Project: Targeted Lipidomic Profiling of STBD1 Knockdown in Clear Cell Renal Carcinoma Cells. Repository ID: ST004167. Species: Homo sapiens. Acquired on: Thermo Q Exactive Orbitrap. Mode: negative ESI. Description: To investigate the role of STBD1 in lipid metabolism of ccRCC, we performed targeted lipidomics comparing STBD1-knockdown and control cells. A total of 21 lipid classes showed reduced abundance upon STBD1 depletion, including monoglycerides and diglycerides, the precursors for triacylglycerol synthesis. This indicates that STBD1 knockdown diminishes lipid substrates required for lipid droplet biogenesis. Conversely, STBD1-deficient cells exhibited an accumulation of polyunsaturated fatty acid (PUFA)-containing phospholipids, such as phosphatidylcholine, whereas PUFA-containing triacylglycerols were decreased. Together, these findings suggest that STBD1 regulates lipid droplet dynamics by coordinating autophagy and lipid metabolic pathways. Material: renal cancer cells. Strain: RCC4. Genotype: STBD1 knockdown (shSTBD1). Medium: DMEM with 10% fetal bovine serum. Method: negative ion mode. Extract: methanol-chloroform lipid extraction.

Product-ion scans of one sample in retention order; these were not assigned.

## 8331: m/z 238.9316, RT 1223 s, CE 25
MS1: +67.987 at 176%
97.0360/3 | 98.0947/3 |
102.9556/100 | 112.9842/7 |
195.1390/8

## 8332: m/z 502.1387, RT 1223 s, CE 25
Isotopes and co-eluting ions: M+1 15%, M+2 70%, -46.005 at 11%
220.8528/36 | 242.2972/11 |
270.3326/11 | 278.0286/12 |
456.1320/100

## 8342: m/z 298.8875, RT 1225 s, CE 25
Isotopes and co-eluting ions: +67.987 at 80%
94.9237/100 | 102.9549/24 |
104.9522/19 | 108.0120/8 |
252.9979/11 | 262.8924/21 |
297.0068/8

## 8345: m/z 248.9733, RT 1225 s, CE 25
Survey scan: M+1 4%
112.9845/1 | 248.9732/100

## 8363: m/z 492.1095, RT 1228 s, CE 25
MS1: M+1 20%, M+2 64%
94.9709/17 | 100.8525/19 |
220.8524/27 | 456.1307/100

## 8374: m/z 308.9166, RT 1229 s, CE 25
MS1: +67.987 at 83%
104.9526/100 | 112.9841/12 |
220.8535/15 | 290.6961/6

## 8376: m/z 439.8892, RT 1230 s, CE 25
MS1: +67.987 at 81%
103.9189/18 | 112.9843/22 |
135.9162/13 | 235.9254/100

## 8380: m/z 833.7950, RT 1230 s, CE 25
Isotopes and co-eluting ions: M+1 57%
112.9842/15 | 448.1542/9 |
556.1447/10 | 734.7626/100 |
746.7629/95 | 787.7798/18

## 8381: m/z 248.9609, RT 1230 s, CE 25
112.9844/100

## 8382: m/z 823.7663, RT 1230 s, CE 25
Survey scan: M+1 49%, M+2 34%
110.1172/57 | 112.9840/100 |
152.0153/54 | 409.4294/75 |
766.8779/78

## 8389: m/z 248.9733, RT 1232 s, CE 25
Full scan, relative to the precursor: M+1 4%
112.9844/3 | 248.9732/100

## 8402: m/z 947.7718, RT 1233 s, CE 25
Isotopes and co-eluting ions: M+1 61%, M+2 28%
100.9323/33 | 112.9844/5 |
115.9195/100 | 116.9271/3 |
158.9747/78

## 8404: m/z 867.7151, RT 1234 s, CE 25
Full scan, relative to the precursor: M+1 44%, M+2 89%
78.9175/100 | 80.9150/12 |
112.9845/11 | 155.1675/6 |
748.7768/10 | 814.7159/7 |
845.1857/7

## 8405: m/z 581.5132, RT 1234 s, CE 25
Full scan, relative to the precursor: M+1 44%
97.9600/88 | 122.9394/69 |
184.9210/69 | 356.3376/77 |
560.1044/100

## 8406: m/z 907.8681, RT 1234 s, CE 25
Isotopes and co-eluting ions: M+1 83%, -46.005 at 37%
112.9840/100 | 122.1508/50 |
183.0559/49 | 217.7532/46 |
379.3400/53 | 399.1397/56 |
807.4510/62

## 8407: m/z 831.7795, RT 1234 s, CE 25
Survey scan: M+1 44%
97.4785/48 | 110.6778/32 |
112.9843/62 | 222.4283/25 |
280.3542/27 | 293.5910/29 |
581.3776/30 | 785.7711/100

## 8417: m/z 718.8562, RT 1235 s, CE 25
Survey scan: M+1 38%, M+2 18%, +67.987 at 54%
174.9555/60 | 229.9251/9 |
242.9434/100 | 310.9314/34 |
378.9191/24

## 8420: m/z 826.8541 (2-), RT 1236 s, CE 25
97.4792/20 | 99.1433/12 |
99.2231/13 | 112.9845/100 |
113.8977/12 | 180.9721/16 |
248.9603/60 | 271.4266/13 |
276.9995/12 | 298.7677/12 |
316.9477/37 | 384.9340/24 |
580.6204/19 | 580.7138/36 |
632.6390/13 | 774.9859/14 |
917.9742/11 | 1259.1088/14 |
1352.1846/15

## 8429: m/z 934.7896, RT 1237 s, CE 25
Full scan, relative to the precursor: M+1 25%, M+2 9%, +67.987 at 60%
112.9841/30 | 129.0397/9 |
177.9791/9 | 212.8199/10 |
254.9177/18 | 322.9050/77 |
390.8918/96 | 403.2036/10 |
458.8781/100 | 517.4205/10 |
518.2271/10 | 526.8676/57 |
553.3231/10 | 594.8533/30

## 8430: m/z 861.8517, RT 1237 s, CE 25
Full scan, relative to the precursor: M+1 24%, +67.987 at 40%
112.9845/100 | 156.8041/17 |
180.9718/20 | 238.0385/19 |
248.9598/69 | 249.9636/29 |
316.9482/51 | 384.9338/32 |
621.0638/18 | 731.3358/16

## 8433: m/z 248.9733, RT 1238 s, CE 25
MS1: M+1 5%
112.9844/3 | 248.9732/100

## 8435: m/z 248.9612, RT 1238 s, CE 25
112.9844/100

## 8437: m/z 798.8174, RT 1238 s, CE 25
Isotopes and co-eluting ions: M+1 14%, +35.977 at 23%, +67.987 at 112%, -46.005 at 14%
89.8920/6 | 112.9843/22 |
238.9307/11 | 245.1731/6 |
254.9167/36 | 308.0574/9 |
322.9041/100 | 389.0495/7 |
390.8909/93 | 458.8796/62 |
526.8619/34 | 624.8509/8

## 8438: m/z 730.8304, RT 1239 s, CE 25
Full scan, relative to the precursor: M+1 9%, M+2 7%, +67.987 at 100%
102.9545/5 | 112.9841/14 |
152.1687/5 | 254.9167/63 |
322.9044/100 | 340.9204/7 |
374.1954/6 | 390.8918/73 |
458.8802/35 | 526.8671/12

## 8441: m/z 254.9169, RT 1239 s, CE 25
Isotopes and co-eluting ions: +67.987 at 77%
186.9285/100

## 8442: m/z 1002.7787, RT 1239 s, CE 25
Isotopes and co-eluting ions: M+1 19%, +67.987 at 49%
87.9862/14 | 112.9842/44 |
237.0776/15 | 254.9199/17 |
322.9049/72 | 390.8911/100 |
458.8804/91 | 526.8644/82 |
580.7031/47 | 594.8532/40 |
662.8423/21

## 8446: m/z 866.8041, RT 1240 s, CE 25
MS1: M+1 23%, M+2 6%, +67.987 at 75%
112.9840/28 | 243.2896/9 |
254.9170/32 | 306.9197/15 |
322.8693/13 | 322.9047/100 |
340.1449/9 | 390.8914/100 |
458.8790/87 | 526.8655/64 |
594.8588/16

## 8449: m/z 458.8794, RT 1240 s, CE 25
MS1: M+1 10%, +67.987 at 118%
186.9288/25 | 248.9891/3 |
254.9166/100 | 304.7976/3 |
322.9044/21

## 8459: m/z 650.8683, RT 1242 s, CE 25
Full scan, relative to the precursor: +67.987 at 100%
174.9556/86 | 202.2176/12 |
242.9433/100 | 310.9312/37 |
450.8479/11 | 468.0485/12 |
587.3973/12 | 626.8857/14

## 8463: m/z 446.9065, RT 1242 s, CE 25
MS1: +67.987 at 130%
104.9599/9 | 121.1410/10 |
174.9553/100 | 242.9441/32 |
320.3029/10 | 375.3911/10
